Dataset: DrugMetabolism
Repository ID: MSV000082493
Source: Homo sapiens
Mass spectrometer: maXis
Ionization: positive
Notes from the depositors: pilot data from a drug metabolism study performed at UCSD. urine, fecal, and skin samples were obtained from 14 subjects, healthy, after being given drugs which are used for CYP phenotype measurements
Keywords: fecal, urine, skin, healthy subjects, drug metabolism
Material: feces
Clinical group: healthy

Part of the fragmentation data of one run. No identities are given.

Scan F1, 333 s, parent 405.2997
dominant (over 70%):
405.298
major (30 to 70%):
403.282
trace (up to 10%):
135.118 / 149.054 / 163.074 / 185.096 / 195.034 / 210.857 / 252.240 / 260.164 / 268.019 / 279.232 / 304.305 / 331.278 / 360.313 / 370.997 / 385.328 / 386.283 / 393.225 / 402.259 / 403.445 / 403.746

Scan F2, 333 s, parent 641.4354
dominant (over 70%):
641.440
trace (up to 10%):
165.105 / 175.126 / 185.126 / 229.163 / 261.106 / 294.222 / 309.200 / 391.301 / 392.317 / 449.268 / 552.518 / 576.388 / 590.710 / 599.324 / 615.857 / 623.448 / 638.038 / 638.531 / 638.941 / 639.437 / 639.527

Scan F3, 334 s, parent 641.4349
dominant (over 70%):
639.456
major (30 to 70%):
101.096 / 249.106 / 262.098 / 278.844 / 284.813 / 288.212 / 311.292 / 331.226 / 337.090 / 417.226 / 423.301 / 448.295 / 455.389 / 505.347 / 511.361 / 524.240 / 606.462 / 638.420 / 639.374 / 639.414 / 639.499

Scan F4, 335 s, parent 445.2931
dominant (over 70%):
445.296
minor (10 to 30%):
443.334
trace (up to 10%):
109.096 / 111.114 / 119.080 / 150.125 / 157.107 / 173.089 / 177.091 / 195.118 / 255.163 / 305.273 / 355.293 / 381.930 / 382.342 / 385.271 / 387.323 / 397.351 / 409.352 / 427.319 / 427.365 / 443.275

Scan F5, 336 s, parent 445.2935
dominant (over 70%):
445.291
minor (10 to 30%):
427.358 / 443.334
trace (up to 10%):
135.066 / 136.082 / 151.061 / 193.083 / 199.136 / 220.142 / 222.194 / 249.035 / 270.197 / 305.279 / 313.304 / 333.111 / 342.252 / 385.275 / 388.332 / 400.849 / 428.373 / 429.331 / 443.276

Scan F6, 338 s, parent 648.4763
dominant (over 70%):
337.104
minor (10 to 30%):
99.075 / 108.080 / 117.087 / 118.091 / 137.103 / 166.123 / 175.132 / 204.154 / 206.999 / 213.935 / 232.844 / 233.178 / 234.850 / 278.987 / 282.189 / 291.220 / 335.048 / 337.241 / 338.109 / 484.363 / 645.296

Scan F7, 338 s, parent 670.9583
dominant (over 70%):
670.965
major (30 to 70%):
667.460 / 668.118
minor (10 to 30%):
116.075 / 141.088 / 271.082 / 362.995 / 389.243 / 479.337 / 485.075 / 617.306 / 631.383 / 667.360 / 667.801 / 668.791 / 668.903
trace (up to 10%):
139.082 / 327.279 / 370.816 / 456.310 / 477.285 / 653.048

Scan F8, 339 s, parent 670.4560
dominant (over 70%):
670.456
minor (10 to 30%):
632.905 / 667.455 / 667.668 / 667.786
trace (up to 10%):
133.088 / 189.989 / 217.103 / 253.098 / 273.193 / 311.011 / 312.283 / 325.155 / 387.257 / 421.379 / 427.179 / 526.472 / 611.880 / 659.479 / 667.387 / 668.116 / 668.468

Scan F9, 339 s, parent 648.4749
dominant (over 70%):
337.103
major (30 to 70%):
175.132
minor (10 to 30%):
108.080 / 117.086 / 195.148 / 262.198 / 338.109
trace (up to 10%):
115.065 / 137.111 / 146.107 / 157.124 / 166.120 / 204.150 / 233.172 / 291.212 / 335.214 / 369.222 / 389.781 / 497.365 / 561.191 / 645.484 / 648.478

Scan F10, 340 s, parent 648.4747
dominant (over 70%):
117.086 / 337.108
major (30 to 70%):
115.072 / 175.133 / 233.174 / 338.109
minor (10 to 30%):
108.084 / 137.101 / 157.119 / 204.152 / 234.178 / 244.175 / 291.220 / 320.740 / 336.085 / 356.915 / 405.285 / 478.212 / 483.356 / 523.389 / 645.426 / 645.468

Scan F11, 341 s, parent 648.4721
dominant (over 70%):
337.104
minor (10 to 30%):
117.087 / 137.106 / 166.128 / 175.134 / 176.144 / 204.150 / 233.175 / 234.183 / 262.196 / 338.111 / 425.317 / 645.444 / 645.506
trace (up to 10%):
87.039 / 87.051 / 97.061 / 146.109 / 198.188 / 224.164 / 293.220 / 646.462

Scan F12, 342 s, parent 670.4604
dominant (over 70%):
670.455
major (30 to 70%):
667.794
minor (10 to 30%):
667.446 / 667.518 / 668.127 / 668.464
trace (up to 10%):
90.058 / 136.119 / 209.078 / 250.164 / 251.068 / 285.260 / 336.777 / 384.221 / 438.419 / 563.382 / 582.397 / 622.282 / 650.394 / 662.015 / 662.285 / 668.042

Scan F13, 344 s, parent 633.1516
dominant (over 70%):
633.150
minor (10 to 30%):
357.067 / 373.097
trace (up to 10%):
87.038 / 99.083 / 146.092 / 223.065 / 225.063 / 266.998 / 297.079 / 298.094 / 336.221 / 355.091 / 356.080 / 357.279 / 359.069 / 371.104 / 374.104 / 430.101 / 580.387 / 630.466 / 631.439

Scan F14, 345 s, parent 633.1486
dominant (over 70%):
633.151
trace (up to 10%):
87.034 / 88.041 / 89.056 / 223.062 / 224.177 / 285.023 / 355.072 / 356.070 / 358.064 / 359.082 / 371.099 / 373.108 / 374.090 / 403.993 / 447.127 / 586.883 / 629.465 / 630.467 / 631.392 / 631.458 / 631.496

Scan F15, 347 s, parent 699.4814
dominant (over 70%):
699.477
trace (up to 10%):
123.018 / 125.090 / 186.123 / 219.114 / 244.163 / 359.033 / 359.217 / 385.086 / 445.276 / 445.350 / 569.392 / 585.318 / 603.416 / 621.342 / 662.215 / 676.378 / 688.489 / 696.964 / 697.346 / 697.470 / 697.514

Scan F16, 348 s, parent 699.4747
dominant (over 70%):
699.476
trace (up to 10%):
117.091 / 149.041 / 171.139 / 186.120 / 254.987 / 273.184 / 279.144 / 280.151 / 299.117 / 302.209 / 331.733 / 448.309 / 515.312 / 577.832 / 603.397 / 651.505 / 688.965 / 689.489 / 696.579 / 696.657 / 697.472

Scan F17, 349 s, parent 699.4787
dominant (over 70%):
699.478
trace (up to 10%):
175.120 / 184.075 / 233.176 / 244.169 / 291.173 / 302.206 / 306.287 / 325.095 / 337.105 / 351.204 / 387.236 / 405.798 / 413.361 / 506.344 / 554.566 / 563.396 / 579.152 / 607.467 / 619.403 / 697.457 / 697.689

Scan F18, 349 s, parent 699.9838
dominant (over 70%):
698.470 / 699.974
minor (10 to 30%):
209.119 / 244.155 / 302.211 / 337.105 / 355.275 / 419.344 / 457.270 / 657.235 / 672.540 / 696.619 / 697.530
trace (up to 10%):
81.063 / 95.081 / 117.085 / 281.271 / 339.105 / 389.251 / 475.380 / 600.477 / 633.997

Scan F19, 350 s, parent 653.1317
dominant (over 70%):
337.103
major (30 to 70%):
338.106
minor (10 to 30%):
108.082
trace (up to 10%):
81.024 / 99.075 / 112.117 / 166.129 / 175.128 / 211.084 / 215.150 / 244.166 / 290.884 / 317.167 / 331.220 / 335.215 / 337.171 / 397.214 / 447.292 / 564.347 / 606.486 / 613.430 / 650.529

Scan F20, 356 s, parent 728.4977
dominant (over 70%):
728.496
trace (up to 10%):
108.079 / 151.146 / 157.089 / 176.143 / 186.122 / 191.182 / 273.174 / 337.101 / 338.110 / 357.282 / 475.399 / 495.413 / 514.869 / 619.423 / 675.437 / 725.436 / 725.486 / 725.552 / 726.017 / 726.456 / 726.983

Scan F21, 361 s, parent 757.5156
dominant (over 70%):
757.519
minor (10 to 30%):
186.120 / 732.443
trace (up to 10%):
87.039 / 108.083 / 179.111 / 299.100 / 332.136 / 337.098 / 353.851 / 397.161 / 434.095 / 463.179 / 564.378 / 726.262 / 736.503 / 741.611 / 754.370 / 754.435 / 754.539 / 754.573 / 755.564

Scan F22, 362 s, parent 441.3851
dominant (over 70%):
134.102 / 151.117 / 231.204 / 237.188 / 439.326
major (30 to 70%):
121.096 / 127.108 / 163.148 / 179.135 / 195.007 / 205.191 / 216.144 / 220.209 / 222.113 / 233.083 / 250.191 / 277.138 / 318.246 / 353.679 / 374.980 / 397.347 / 397.821

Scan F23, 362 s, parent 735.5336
dominant (over 70%):
117.086
major (30 to 70%):
137.105 / 166.127 / 175.133 / 195.147 / 204.152 / 233.169 / 291.215
minor (10 to 30%):
87.041 / 108.082 / 115.076 / 157.122 / 158.129 / 173.109 / 174.120 / 234.178 / 291.722 / 349.261 / 381.242 / 425.308 / 541.439 / 733.633

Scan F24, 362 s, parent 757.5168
dominant (over 70%):
757.520
minor (10 to 30%):
755.544
trace (up to 10%):
97.062 / 115.066 / 157.099 / 185.115 / 186.122 / 199.016 / 201.165 / 257.117 / 273.187 / 302.188 / 360.756 / 387.204 / 411.006 / 417.181 / 445.284 / 677.967 / 743.646 / 753.259 / 753.549 / 755.665

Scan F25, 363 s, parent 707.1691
dominant (over 70%):
707.168
trace (up to 10%):
101.069 / 227.025 / 299.070 / 300.063 / 303.052 / 337.105 / 355.066 / 356.071 / 357.062 / 359.033 / 365.132 / 366.138 / 371.096 / 372.099 / 373.108 / 374.104 / 429.081 / 430.098 / 431.076 / 447.117 / 448.118

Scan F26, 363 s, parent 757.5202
dominant (over 70%):
757.519
trace (up to 10%):
99.075 / 194.936 / 198.882 / 235.157 / 272.055 / 273.186 / 280.902 / 389.248 / 407.288 / 415.198 / 424.339 / 446.280 / 506.344 / 525.491 / 541.437 / 597.464 / 609.095 / 621.436 / 745.505 / 755.040 / 755.560

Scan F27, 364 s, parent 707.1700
dominant (over 70%):
707.165
minor (10 to 30%):
373.101
trace (up to 10%):
223.062 / 297.082 / 299.072 / 300.058 / 355.065 / 356.073 / 357.067 / 358.067 / 365.141 / 371.101 / 372.110 / 374.100 / 429.090 / 431.084 / 432.095 / 446.117 / 447.128 / 448.116 / 566.543 / 705.395

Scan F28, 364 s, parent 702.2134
dominant (over 70%):
355.070 / 371.102
major (30 to 70%):
297.083 / 299.064 / 356.071 / 359.030 / 372.102 / 429.085 / 430.087 / 445.120
minor (10 to 30%):
223.061 / 224.067 / 266.992 / 285.009 / 298.084 / 300.062 / 341.020 / 357.066 / 360.030 / 373.095 / 374.088 / 446.118

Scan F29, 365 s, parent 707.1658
dominant (over 70%):
707.169
minor (10 to 30%):
223.062 / 365.139 / 371.098 / 372.100 / 373.095
trace (up to 10%):
114.061 / 167.056 / 229.018 / 285.019 / 301.068 / 355.064 / 356.079 / 360.024 / 361.010 / 431.081 / 446.131 / 447.126 / 523.433 / 657.983 / 671.694 / 705.506

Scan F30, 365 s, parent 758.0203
dominant (over 70%):
758.019
minor (10 to 30%):
756.506
trace (up to 10%):
180.079 / 206.147 / 271.118 / 302.218 / 324.148 / 329.261 / 331.747 / 337.101 / 355.001 / 365.139 / 371.157 / 415.207 / 438.784 / 505.328 / 569.394 / 588.998 / 610.865 / 654.908 / 659.413 / 754.542

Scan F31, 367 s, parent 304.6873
dominant (over 70%):
139.987 / 293.174 / 303.147
major (30 to 70%):
115.961 / 123.076 / 143.976 / 148.961 / 153.002 / 171.978 / 192.119 / 205.126 / 206.873 / 240.869 / 249.897 / 253.181 / 254.902 / 264.206 / 280.987 / 291.684 / 293.688 / 294.175 / 295.232

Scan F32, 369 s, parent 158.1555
dominant (over 70%):
115.959
major (30 to 70%):
133.970 / 142.966
minor (10 to 30%):
92.944 / 140.965

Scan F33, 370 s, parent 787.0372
dominant (over 70%):
787.039
minor (10 to 30%):
175.132 / 447.298 / 784.525 / 784.570 / 785.532
trace (up to 10%):
99.112 / 204.137 / 228.975 / 232.155 / 233.903 / 239.235 / 365.137 / 451.075 / 535.880 / 595.093 / 701.525 / 707.632 / 754.566 / 783.585 / 784.640 / 785.006

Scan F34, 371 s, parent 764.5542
dominant (over 70%):
175.130 / 233.175
major (30 to 70%):
117.087 / 157.119 / 195.146 / 204.151 / 291.214
minor (10 to 30%):
87.039 / 99.075 / 101.092 / 115.067 / 137.102 / 159.138 / 166.126 / 173.116 / 176.134 / 251.176 / 262.185 / 292.225 / 320.243 / 329.239 / 426.301

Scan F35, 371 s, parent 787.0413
dominant (over 70%):
787.040
minor (10 to 30%):
337.104 / 784.518 / 785.529
trace (up to 10%):
115.071 / 139.067 / 150.059 / 157.122 / 175.133 / 241.901 / 254.042 / 284.782 / 447.279 / 563.362 / 619.407 / 619.485 / 621.428 / 637.387 / 770.658 / 783.547 / 783.590 / 783.867

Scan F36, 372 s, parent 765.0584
dominant (over 70%):
233.176
major (30 to 70%):
108.083 / 117.088 / 175.133
minor (10 to 30%):
101.092 / 115.073 / 137.104 / 157.124 / 166.128 / 195.144 / 234.189 / 262.201 / 263.195 / 268.164 / 289.204 / 291.212 / 309.223 / 320.240 / 329.744 / 421.237 / 541.410 / 669.147

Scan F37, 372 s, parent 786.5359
dominant (over 70%):
786.536
trace (up to 10%):
99.082 / 186.125 / 195.134 / 221.137 / 233.169 / 302.215 / 313.188 / 327.978 / 337.095 / 365.120 / 365.151 / 389.263 / 621.380 / 677.414 / 751.519 / 783.540 / 783.589 / 783.885 / 784.057 / 784.214 / 785.029

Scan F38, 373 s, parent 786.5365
dominant (over 70%):
786.536
trace (up to 10%):
157.099 / 175.132 / 214.138 / 215.149 / 233.175 / 243.158 / 244.163 / 244.194 / 255.158 / 302.702 / 312.211 / 416.326 / 417.243 / 503.091 / 535.609 / 621.425 / 679.458 / 783.561 / 783.882 / 784.078 / 784.560

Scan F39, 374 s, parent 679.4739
dominant (over 70%):
365.137
major (30 to 70%):
247.825
minor (10 to 30%):
157.110 / 175.126 / 190.900 / 215.141 / 248.173 / 267.182 / 286.857 / 330.196 / 337.101 / 366.142 / 367.155 / 389.265 / 409.239 / 438.300 / 455.346 / 466.317 / 507.337 / 583.399 / 621.412 / 622.423

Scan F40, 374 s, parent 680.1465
dominant (over 70%):
365.134
major (30 to 70%):
337.103
minor (10 to 30%):
175.133 / 183.024 / 267.179 / 304.220 / 338.109 / 366.141 / 409.263 / 410.287
trace (up to 10%):
185.132 / 244.159 / 267.840 / 326.856 / 329.680 / 431.692 / 496.259 / 525.859 / 542.893 / 545.366 / 613.416 / 635.008

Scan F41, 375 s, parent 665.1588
dominant (over 70%):
117.086
major (30 to 70%):
115.076 / 175.131 / 233.174 / 663.461
minor (10 to 30%):
75.039 / 99.077 / 101.093 / 108.086 / 137.105 / 166.126 / 176.133 / 204.148 / 349.257 / 367.271 / 407.296 / 439.194 / 523.464 / 551.340 / 607.407 / 641.006 / 663.561

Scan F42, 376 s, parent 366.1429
dominant (over 70%):
135.091 / 243.095 / 309.152
major (30 to 70%):
91.050 / 125.131 / 169.057 / 192.027 / 197.130 / 232.914 / 319.012 / 332.183 / 336.900 / 364.136

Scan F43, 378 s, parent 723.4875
dominant (over 70%):
663.454
major (30 to 70%):
607.388 / 664.455 / 685.435
minor (10 to 30%):
495.270 / 551.330 / 552.334 / 608.399 / 665.449 / 686.444
trace (up to 10%):
117.090 / 159.048 / 180.083 / 300.192 / 337.090 / 365.144 / 439.198 / 496.260 / 578.306 / 607.175 / 607.473 / 666.466

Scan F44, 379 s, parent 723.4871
dominant (over 70%):
663.454
major (30 to 70%):
551.330 / 607.390 / 664.455 / 685.434
minor (10 to 30%):
439.201 / 495.264 / 496.267 / 552.338 / 608.395 / 665.464 / 686.464
trace (up to 10%):
157.125 / 222.148 / 383.138 / 383.284 / 440.212 / 495.310 / 609.400 / 664.396 / 720.560 / 721.466

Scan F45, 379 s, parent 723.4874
dominant (over 70%):
663.455
major (30 to 70%):
664.458 / 685.435
minor (10 to 30%):
495.262 / 551.327 / 552.340 / 607.392 / 608.394
trace (up to 10%):
383.141 / 439.202 / 496.265 / 553.332 / 609.399 / 665.457 / 666.467 / 686.433

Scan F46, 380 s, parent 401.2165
dominant (over 70%):
352.681
minor (10 to 30%):
163.077 / 171.139 / 181.050 / 247.940 / 278.080 / 292.794 / 351.811 / 353.678 / 360.173 / 360.204 / 378.007 / 382.092 / 399.322
trace (up to 10%):
123.100 / 133.972 / 163.006 / 179.975 / 199.076 / 245.951 / 316.982 / 373.687

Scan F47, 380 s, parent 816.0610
dominant (over 70%):
816.061
minor (10 to 30%):
101.089
trace (up to 10%):
117.085 / 118.093 / 152.104 / 157.103 / 175.131 / 177.120 / 261.129 / 291.220 / 341.307 / 363.041 / 398.279 / 409.262 / 486.471 / 645.091 / 727.511 / 813.581 / 813.610 / 813.938 / 814.070 / 814.469

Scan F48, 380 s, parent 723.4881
dominant (over 70%):
663.454
major (30 to 70%):
607.391 / 664.457
minor (10 to 30%):
495.268 / 551.327 / 608.396 / 665.461 / 685.436
trace (up to 10%):
383.146 / 439.201 / 496.266 / 552.331 / 609.398 / 686.439

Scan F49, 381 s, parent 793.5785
dominant (over 70%):
117.088 / 175.131 / 233.175
major (30 to 70%):
108.082 / 195.146 / 204.152 / 291.213
minor (10 to 30%):
87.040 / 99.078 / 101.093 / 115.069 / 137.104 / 157.119 / 159.136 / 262.193 / 271.190 / 291.717 / 320.234 / 349.264 / 367.264 / 425.317 / 483.350

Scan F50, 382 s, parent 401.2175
dominant (over 70%):
352.679
major (30 to 70%):
115.961 / 353.178 / 353.678 / 378.007 / 399.305
minor (10 to 30%):
133.973 / 191.144 / 278.074 / 327.060 / 334.814 / 346.163 / 354.178 / 360.188 / 368.024 / 369.005 / 380.950 / 388.006
trace (up to 10%):
163.073 / 280.089 / 307.976 / 312.004

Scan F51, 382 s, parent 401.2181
dominant (over 70%):
352.677
major (30 to 70%):
163.075 / 353.182 / 353.678
minor (10 to 30%):
148.953 / 347.999 / 368.002 / 377.998 / 389.708 / 390.713 / 399.306
trace (up to 10%):
167.110 / 174.983 / 316.983 / 324.650 / 354.184 / 356.997 / 376.970 / 377.941 / 378.998 / 390.209 / 394.164

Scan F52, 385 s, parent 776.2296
dominant (over 70%):
355.068 / 371.106
major (30 to 70%):
111.061 / 223.062 / 299.058 / 359.028 / 445.121
minor (10 to 30%):
175.131 / 225.046 / 285.009 / 297.079 / 300.060 / 356.071 / 357.070 / 372.100 / 373.103 / 429.084 / 431.092 / 446.118 / 447.119 / 503.105 / 663.450

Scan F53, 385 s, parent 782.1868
dominant (over 70%):
782.189
minor (10 to 30%):
299.064 / 355.072 / 356.061 / 357.070 / 359.030 / 359.070 / 361.033 / 371.100 / 372.107 / 373.099 / 374.102 / 521.115
trace (up to 10%):
224.068 / 291.214 / 297.087 / 298.086 / 300.060 / 431.087 / 446.091 / 505.130 / 663.458

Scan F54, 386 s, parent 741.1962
dominant (over 70%):
299.062
major (30 to 70%):
239.094 / 355.071 / 429.087 / 503.107
minor (10 to 30%):
167.054 / 281.048 / 300.061 / 301.058 / 359.027 / 360.028 / 415.036 / 416.037 / 430.085 / 431.092 / 504.108 / 505.108
trace (up to 10%):
149.042 / 221.083 / 223.067 / 225.043 / 356.073

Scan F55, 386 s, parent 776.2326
dominant (over 70%):
355.071 / 371.104 / 445.121
major (30 to 70%):
297.081 / 299.062 / 429.086
minor (10 to 30%):
223.061 / 225.043 / 285.011 / 300.063 / 301.058 / 356.070 / 357.084 / 359.024 / 360.030 / 372.115 / 373.087 / 430.080 / 446.118 / 447.118 / 503.106 / 504.107

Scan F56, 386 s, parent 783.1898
dominant (over 70%):
781.188
major (30 to 70%):
783.186
minor (10 to 30%):
448.119
trace (up to 10%):
87.041 / 118.091 / 123.088 / 124.083 / 137.056 / 175.128 / 297.088 / 303.055 / 349.243 / 357.067 / 372.097 / 374.095 / 400.200 / 449.116 / 519.399 / 565.823 / 607.377 / 663.473 / 664.454

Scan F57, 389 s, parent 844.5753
dominant (over 70%):
844.576
trace (up to 10%):
165.160 / 166.126 / 218.110 / 251.070 / 366.163 / 371.179 / 389.249 / 397.192 / 399.209 / 505.082 / 585.433 / 607.386 / 658.472 / 679.550 / 760.031 / 775.022 / 814.643 / 841.615 / 842.590 / 842.628 / 843.070

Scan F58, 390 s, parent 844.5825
dominant (over 70%):
844.582
minor (10 to 30%):
842.093
trace (up to 10%):
157.098 / 261.144 / 273.191 / 309.234 / 331.732 / 337.115 / 364.162 / 430.308 / 483.379 / 497.342 / 505.338 / 536.248 / 565.582 / 580.987 / 636.587 / 796.040 / 840.661 / 842.566 / 842.616 / 842.724

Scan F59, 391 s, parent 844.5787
dominant (over 70%):
844.577
minor (10 to 30%):
842.099
trace (up to 10%):
98.059 / 175.140 / 262.184 / 273.185 / 274.192 / 331.742 / 337.104 / 427.299 / 474.334 / 556.376 / 559.890 / 621.442 / 643.124 / 682.620 / 795.551 / 808.945 / 837.209 / 841.111 / 842.592 / 842.674

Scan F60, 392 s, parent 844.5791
dominant (over 70%):
844.574
minor (10 to 30%):
842.611
trace (up to 10%):
115.073 / 137.131 / 175.132 / 287.185 / 302.207 / 331.216 / 426.289 / 428.062 / 447.457 / 504.309 / 510.898 / 530.425 / 563.373 / 621.402 / 631.431 / 808.566 / 835.835 / 841.592 / 842.114 / 842.863
